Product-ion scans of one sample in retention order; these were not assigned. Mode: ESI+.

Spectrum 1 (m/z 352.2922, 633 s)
184.0729 999
264.2681 563
265.2736 122
343.2766 76
343.7852 76
97.1038 71
184.0425 64
181.0815 63
256.2622 61
264.1942 59
120.9656 57
82.0666 54
185.1123 54
95.0896 51

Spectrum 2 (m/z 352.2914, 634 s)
184.0730 999
264.2696 635
343.2821 266
343.7878 201
265.2689 109
124.9989 89
239.2367 68
150.0552 47
194.0672 39
185.0790 36
250.0947 36
109.0988 34
110.0979 33
352.2908 31

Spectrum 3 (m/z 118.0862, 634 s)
118.0851 999
76.9338 155

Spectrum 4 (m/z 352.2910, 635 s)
184.0735 999
264.2653 668
343.2862 215
265.2689 182
256.2627 103
185.0758 91
125.0011 69
86.0955 56
343.7910 52
239.2389 46
266.2740 41
208.1160 38
287.2259 37
344.7876 37

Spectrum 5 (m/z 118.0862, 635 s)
118.0862 999
94.9418 126

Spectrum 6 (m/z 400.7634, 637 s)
184.0715 999
389.2575 773
390.2514 288
293.1624 222
383.9225 218
390.7665 206
371.2478 181
381.2430 160
213.0729 148
389.7505 144
214.0950 140
388.7538 136
142.9754 123
217.0281 123

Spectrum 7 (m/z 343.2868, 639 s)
184.0756 999
343.2858 709
264.2725 500
341.2685 192
240.2371 179
107.8699 162
185.0702 145
124.9995 132
296.2415 128
257.2795 107
300.1214 107
295.1869 98
265.2643 81
301.0706 81

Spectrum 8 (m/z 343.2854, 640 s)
184.0722 999
264.2651 300
285.1088 75
104.1121 70
79.0581 67
280.8943 63
265.2723 52
239.2451 50
193.0974 49
341.2551 47
341.0409 45
149.1351 41
184.0303 41
223.1680 41

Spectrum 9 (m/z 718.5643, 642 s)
184.0724 999
264.2676 188
577.5206 92
698.5560 86
536.5073 84
185.0747 74
699.5582 60
265.2724 42
578.5157 39
125.0000 34
519.4915 32
716.5461 31

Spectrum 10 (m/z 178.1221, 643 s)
178.1198 999
119.0501 210
101.0034 102
112.9083 80
154.9415 56
137.1060 53
152.1197 53

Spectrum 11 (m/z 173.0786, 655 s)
173.0776 999
113.0342 104
151.9407 104
130.9334 99
161.1354 48

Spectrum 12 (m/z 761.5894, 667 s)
623.5033 999
184.0728 828
624.5062 360
758.5677 182
759.5700 108
761.5926 89
185.0758 67
759.6328 65
625.5134 52
239.2370 40
578.5215 37
313.2751 35
577.5182 35
282.2828 30

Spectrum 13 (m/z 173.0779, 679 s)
173.0764 999
137.9493 88
130.0578 75
135.1037 69
145.0742 65

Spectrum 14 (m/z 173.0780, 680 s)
173.0772 999
130.0629 74
155.8988 36

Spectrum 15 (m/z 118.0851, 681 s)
118.0849 999
116.9690 297
118.0635 134
117.9581 125
117.0206 113

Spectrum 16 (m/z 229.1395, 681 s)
229.1377 999
119.9738 121
107.0623 106
171.0511 82
121.9770 61
184.8892 55
149.0689 52

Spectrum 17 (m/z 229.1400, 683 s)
229.1387 999
142.9872 65
214.1086 55
130.0644 45
206.9868 43
189.1141 37
165.9749 35
187.0556 30

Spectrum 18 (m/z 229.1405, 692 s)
229.1407 999
145.9492 105
212.2152 75
112.0503 70
211.1214 61
200.1193 56
187.9801 53
145.0240 51
150.1018 49
149.0816 46
186.0936 44
188.0797 44
170.9161 32
189.1139 29

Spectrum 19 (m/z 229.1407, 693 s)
181.9355 999
148.0701 736
149.0850 683
172.0823 631
119.9746 578
186.9855 578
211.1236 578
188.9740 552
125.0696 500
173.1094 500
184.8851 500
187.0905 473

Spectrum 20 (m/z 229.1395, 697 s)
212.1660 999
148.0901 973
186.9817 868
198.0462 841
149.0739 789
145.9515 710
184.8928 710
189.1170 631
183.9756 578
145.9232 526
204.9905 526
181.9757 473
187.9734 394
121.9718 368

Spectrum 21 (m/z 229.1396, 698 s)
229.1407 999
186.9784 225
134.0741 111
83.0854 104
117.9577 97
149.0720 97
216.1108 97
211.1209 83
174.0067 80
212.2336 80
148.0902 62
142.9822 59
169.0744 55
129.9733 45

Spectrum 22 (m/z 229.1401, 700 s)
229.1405 999
163.9648 67
184.8875 48
99.0036 47
183.9699 45
165.9635 40
145.9609 36
186.9815 34
90.9773 31
119.9740 31
168.0646 31
120.0790 29
184.7832 25
189.0917 23

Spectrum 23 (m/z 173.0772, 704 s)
173.0771 999
130.0587 121
117.1033 64

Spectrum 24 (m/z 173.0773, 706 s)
173.0781 999
130.0609 200
143.0731 128
103.0606 94
131.0645 85
156.1415 75
128.0593 50

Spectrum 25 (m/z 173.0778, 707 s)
173.0783 999
130.0594 138

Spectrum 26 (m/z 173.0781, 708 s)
173.0793 999
130.0620 199
158.0785 109
116.9712 79

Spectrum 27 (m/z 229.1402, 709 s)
229.1399 999
163.9615 120
186.9816 98
213.0021 73
149.0724 64
185.9834 64
211.1233 64
145.9496 60
149.0459 58
155.0594 52
181.9754 50
187.0964 48
145.9064 42
196.0815 42

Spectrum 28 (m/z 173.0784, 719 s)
173.0788 999
130.0635 153
151.9409 74
113.0147 52
131.0495 52

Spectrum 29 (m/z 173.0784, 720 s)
173.0763 999
130.0589 216
129.0449 104
131.0805 70

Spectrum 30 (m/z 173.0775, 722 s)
173.0770 999
130.0596 169
113.0371 65
171.0190 51
155.0661 43
131.0620 41
152.9501 35
89.0733 33

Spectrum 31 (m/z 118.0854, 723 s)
118.0846 999
74.9270 75

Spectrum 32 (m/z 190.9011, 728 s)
104.0070 999
190.9008 999
146.0840 867
148.9347 841
123.9712 736
105.0721 683
121.0733 683
150.9338 683
123.0898 657
167.9398 631
180.9815 605
125.0715 578
162.0987 578
146.9697 552

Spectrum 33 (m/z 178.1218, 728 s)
178.1240 999
119.0478 246
101.0939 133
137.0879 113
120.0511 105
91.0542 101
135.9260 93
135.0905 85
147.0885 85

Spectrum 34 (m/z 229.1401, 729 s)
229.1394 999
189.1127 131
119.9745 81
202.8559 64
187.0552 63
149.0704 54
163.9653 54
174.1068 54
211.0893 39
148.0849 34
141.9796 32
101.9647 30
164.9695 27

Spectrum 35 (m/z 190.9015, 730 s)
149.0765 999
190.9012 813
104.0070 627
125.0699 604
134.0606 558
136.1024 534
150.0971 534
185.9753 534
108.0824 488
172.0862 488
133.0640 465
148.0746 441
165.9404 418

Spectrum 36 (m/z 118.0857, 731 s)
118.0865 999
107.0185 93

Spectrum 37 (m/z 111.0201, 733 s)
97.0099 999
106.0138 381
109.0218 329
88.0050 326
100.0116 107

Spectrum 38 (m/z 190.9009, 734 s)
125.0512 999
174.0666 968
152.1147 936
124.0763 905
150.0544 905
84.0486 843
108.0654 843
175.0956 812
149.9264 687
87.9779 655
119.0516 655
133.0632 655
125.0714 500

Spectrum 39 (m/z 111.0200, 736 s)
97.0117 999
109.0260 892
88.0039 799
87.0043 538
91.0487 446
101.0068 400
98.0011 369
108.8421 338

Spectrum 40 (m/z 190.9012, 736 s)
136.1090 999
175.0828 736
105.0711 657
148.0872 657
190.9026 657
161.1122 552
164.0500 552
96.0853 526
125.0720 500
173.1119 500
173.0803 421
189.1202 394

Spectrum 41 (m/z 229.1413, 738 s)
229.1405 999
163.9635 61
189.1130 61
186.9913 54
138.9883 49
119.9707 46
211.1289 46
129.9703 45
90.9703 42
162.0929 41
163.9276 35
145.9557 29
184.8892 29
165.9604 28

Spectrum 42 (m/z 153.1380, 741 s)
153.1400 999
125.1090 84
135.0554 84
124.0834 62
109.0726 45
95.0811 35
112.0156 34
144.1087 32

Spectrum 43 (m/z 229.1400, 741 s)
229.1405 999
186.9781 86
119.9749 84
204.9909 80
211.0854 68
182.0551 62
145.9497 55
136.0930 53
190.0903 53
130.0859 43
133.9799 39
172.0874 37
189.1120 37
163.9612 33

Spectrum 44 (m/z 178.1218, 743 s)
159.0917 999
149.0758 971
135.0911 805
161.1076 777
119.0474 722
137.1068 555

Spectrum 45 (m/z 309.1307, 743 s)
309.1289 999
121.0296 111
307.1536 103
155.0636 87
199.0301 87
215.0836 83
256.8643 75
288.1090 71
286.0435 63

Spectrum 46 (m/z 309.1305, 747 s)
309.1292 999
90.9766 194
224.1522 129
95.0832 119
166.0499 97
269.1616 97
106.9474 90
169.0402 83
240.8992 83
263.0596 83
274.1785 79
307.1576 75
141.0629 72
229.0746 57

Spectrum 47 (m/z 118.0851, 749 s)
118.0843 999
116.9711 206
117.9570 128
118.1245 120
117.9809 93
117.0698 86

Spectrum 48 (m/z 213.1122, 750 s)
213.1123 999
172.0973 83
174.1065 80
130.0834 74
152.9509 68
166.9408 56

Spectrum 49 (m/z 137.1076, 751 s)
137.1051 999
117.9601 129
124.0964 89
96.0673 84
97.9663 49

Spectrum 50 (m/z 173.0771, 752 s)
173.0777 999
130.0622 420
133.0900 127
126.0720 113
158.0975 103
131.0605 97
84.0418 77
133.9329 57

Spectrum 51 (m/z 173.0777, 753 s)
173.0773 999
131.0695 102
128.0927 51
134.0694 36

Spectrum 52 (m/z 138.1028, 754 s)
138.1002 999
79.0165 139
80.9463 103
121.0758 72
122.0788 64

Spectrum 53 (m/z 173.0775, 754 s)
173.0770 999
151.9371 78
130.0640 63

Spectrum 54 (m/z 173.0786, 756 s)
173.0788 999
130.0611 270
155.9468 65
113.0756 53
133.9293 51

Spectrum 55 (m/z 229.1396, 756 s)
229.1404 999
119.9752 110
163.9642 55
186.9861 52
184.8865 40
90.9760 39
162.9980 35
181.9740 34
179.8154 32
147.9493 30
211.1232 30
183.9751 29
186.0371 29
80.9528 27

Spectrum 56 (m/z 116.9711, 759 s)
116.9715 999
116.1040 195
116.0858 115
116.0139 97
115.9662 93

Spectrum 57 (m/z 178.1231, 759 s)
178.1238 999
121.0763 63
136.0651 58
138.0921 58
119.0539 53
162.1024 53
119.0720 48

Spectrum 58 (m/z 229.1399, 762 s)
229.1397 999
163.9631 124
119.9755 108
211.1272 73
186.9802 63
145.9531 49
188.9742 36
184.8925 32
149.0744 31
182.9012 26
143.9817 25
183.9752 25
148.0854 20
91.9806 19

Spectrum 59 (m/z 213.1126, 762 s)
213.1129 999
130.0894 120
114.0056 116
170.1245 101
101.0800 82
173.0938 82
195.1331 60

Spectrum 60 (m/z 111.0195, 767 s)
97.0102 999
106.0129 759
88.0044 315
99.0034 233
99.9985 233
109.0181 195
83.9956 188
83.0591 165

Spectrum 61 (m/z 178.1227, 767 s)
178.1194 999
162.0823 107
121.0889 104
161.0659 89
136.0821 86
122.0874 80
149.0985 77
176.1198 74
137.1061 71
91.0539 65
153.9324 65
139.0924 56
101.0658 51

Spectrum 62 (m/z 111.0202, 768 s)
97.0101 999
106.0145 848
98.0071 589
109.0178 496
89.0031 165

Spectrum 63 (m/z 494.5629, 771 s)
494.5672 999
490.8131 21
432.8803 20
215.2158 20
380.8184 17
451.7963 17
492.5473 17
315.9840 16
469.5689 16
229.0204 15
304.2987 15
326.7821 15
435.2449 14
158.9618 13

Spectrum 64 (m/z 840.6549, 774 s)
840.6520 999
664.6243 139
682.6410 92
184.0720 87
226.9519 84
837.5325 79
282.2781 55
838.5463 51
158.9629 48
653.5356 48
646.5999 37
665.6258 32
300.2867 27
502.3366 26

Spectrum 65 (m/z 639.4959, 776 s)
639.4922 999
101.0707 301
282.2788 43
217.1072 42
229.1444 40
337.2756 38
637.3682 38
215.0243 32
437.2820 30
636.5203 30
298.9831 29
493.5451 28
537.5101 27
550.9710 27

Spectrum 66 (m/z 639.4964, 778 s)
639.4985 999
101.0705 517
537.5301 115
637.5117 93
338.2784 78
368.2291 68
337.2706 55
621.5681 55
636.4415 53
115.9629 52
209.1611 50
303.2276 50
283.2679 47
602.4916 47

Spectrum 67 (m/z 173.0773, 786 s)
173.0790 999
130.0643 69
154.9839 27

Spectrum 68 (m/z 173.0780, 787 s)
173.0771 999
130.0608 182

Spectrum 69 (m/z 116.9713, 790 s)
116.9723 999
74.9375 145
92.9474 72
95.9481 47

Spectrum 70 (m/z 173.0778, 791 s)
173.0788 999
130.0637 198
130.1027 54
112.0504 37
169.9530 26
156.0771 24

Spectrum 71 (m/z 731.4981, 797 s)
687.4413 999
686.4427 630
184.0720 187
688.4369 183
731.4889 105
665.5126 56
685.4220 34
729.5540 32

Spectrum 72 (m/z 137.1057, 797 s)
137.1047 999
119.9553 125
117.9619 68

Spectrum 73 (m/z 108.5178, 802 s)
98.9516 999

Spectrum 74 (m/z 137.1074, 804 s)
137.1096 999
117.9627 124
118.9715 114
121.0744 99

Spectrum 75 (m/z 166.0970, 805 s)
166.1003 999
124.0872 579
148.0830 195
125.0700 68
125.0843 42
80.9453 36
123.0842 36
97.0742 30

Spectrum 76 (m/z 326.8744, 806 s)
90.9766 999
158.9643 692
261.8914 421
279.9030 358
233.8965 244
325.1956 216
239.8749 201
115.9655 197
263.8906 185
142.0047 165
245.8768 134
186.2160 130
262.8947 122
234.8753 118

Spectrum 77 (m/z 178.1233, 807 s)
178.1242 999
119.0499 199
97.0767 96
111.0901 80
159.0858 80
121.0780 76
137.1070 76

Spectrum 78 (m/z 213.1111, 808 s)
213.1118 999
130.0867 146
123.1186 94
160.1898 64
124.0740 54
130.0667 43
185.0981 41
159.0909 36
196.1324 26

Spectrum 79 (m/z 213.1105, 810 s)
213.1112 999
146.0761 93
128.1046 72
144.0812 60
130.0844 54

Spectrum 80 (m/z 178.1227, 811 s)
178.1256 999
139.0920 95
119.0482 79
134.0720 79
149.1039 68

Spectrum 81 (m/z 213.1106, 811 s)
213.1111 999
130.0859 151
211.1822 65
170.1870 50
101.0711 28

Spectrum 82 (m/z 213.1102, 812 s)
213.1126 999
173.0942 117
130.0889 70
157.0896 70
89.0595 58
172.8930 56
127.0297 52
197.0875 48
165.9911 46
131.0934 44
196.0569 34

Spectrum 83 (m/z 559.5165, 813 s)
559.5190 999
145.1064 34
397.2859 34
224.0606 33
311.2906 33
240.1418 31
341.1729 31
201.0743 30
284.9737 30
557.1441 30
227.0279 28
298.2751 28
305.0300 27
322.9674 27

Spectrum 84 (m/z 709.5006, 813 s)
641.5123 999
642.5162 345
706.1342 112
705.8011 96
643.5189 83
707.4584 78
706.4748 68
707.1572 65
709.4993 65
90.9745 43
706.8188 41
705.5661 36

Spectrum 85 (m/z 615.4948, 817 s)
615.4966 999
101.0685 39
278.8710 28
612.3911 28
315.1894 24
545.3557 23
303.2281 22
313.2775 22
300.8887 21
610.7638 21
573.9890 18
337.2760 18
550.0828 18
569.9972 18

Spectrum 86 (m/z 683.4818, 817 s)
615.4952 999
616.4997 348
617.5007 78

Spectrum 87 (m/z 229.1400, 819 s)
229.1408 999
211.1216 111
181.9730 72
163.9628 53
213.0960 50
186.9594 49
129.0561 37
204.9946 36
162.9760 35
172.0950 33
160.9923 32
227.0634 29
164.9646 28
172.9978 28

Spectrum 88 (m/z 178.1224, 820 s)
178.1250 999
126.0375 113
91.0592 86
119.0480 74
122.0613 74
138.0865 46

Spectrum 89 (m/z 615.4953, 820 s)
615.4944 999
359.2731 80
601.5129 78
613.5173 52
265.2615 50
335.2247 48
313.2798 47
530.2793 47
137.0295 45
338.2602 41
612.7393 41
613.4175 39
501.1641 37
337.2692 35

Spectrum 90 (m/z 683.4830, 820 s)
615.4956 999
616.4982 391
617.5038 51
681.5101 51
337.2727 43
90.9779 37
615.2863 36
615.3744 32

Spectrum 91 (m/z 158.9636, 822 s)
90.9759 999

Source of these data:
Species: Mus musculus
Acquired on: maXis
Study: CalTech murine model autism study
MassIVE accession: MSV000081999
